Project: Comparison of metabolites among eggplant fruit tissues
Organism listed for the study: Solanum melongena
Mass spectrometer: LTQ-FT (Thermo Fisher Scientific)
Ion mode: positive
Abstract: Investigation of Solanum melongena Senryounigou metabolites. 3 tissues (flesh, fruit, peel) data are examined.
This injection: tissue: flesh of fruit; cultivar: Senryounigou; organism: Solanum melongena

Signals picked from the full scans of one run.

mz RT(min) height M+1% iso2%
236.180 13.13 3.4e2 - -
286.092 13.18 1.3e3 - -
1146.847 13.18 6.3e2 - -
625.291 13.18 4.8e2 - -
1140.703 13.18 4.4e2 - -
391.263 13.18 4.0e2 - -
235.176 13.23 1.1e3 - -
1148.764 13.23 7.0e2 - -
266.227 13.23 2.5e2 - -
392.287 13.28 6.8e2 - -
551.373 13.28 5.6e2 - -
391.269 13.28 4.3e2 - -
610.270 13.28 4.3e2 - -
552.355 13.33 9.8e2 - -
1146.805 13.33 5.3e2 - -
608.775 13.33 5.0e2 - -
224.186 13.33 4.7e2 - -
551.834 13.33 3.6e2 - -
249.206 13.38 1.1e3 - -
540.625 13.38 3.6e2 - -
294.264 13.43 1.2e3 - -
541.281 13.43 1.0e3 - -
1119.558 13.43 3.2e2 - -
198.185 13.48 7.8e2 - -
166.086 13.48 6.6e2 - -
376.053 13.48 5.5e2 - -
1118.856 13.48 5.3e2 - -
189.015 13.48 4.1e2 - -
376.019 13.58 1.1e3 - -
1140.746 13.58 5.3e2 - -
379.045 13.58 5.3e2 - -
810.502 13.58 3.4e2 - -
422.145 13.63 2.6e3 - -
380.023 13.63 7.1e2 - -
612.210 13.63 6.0e2 - -
188.018 13.63 4.9e2 - -
382.029 13.68 5.8e2 - -
610.211 13.72 4.0e2 - -
391.295 13.77 4.7e2 - -
380.027 13.77 4.4e2 - -
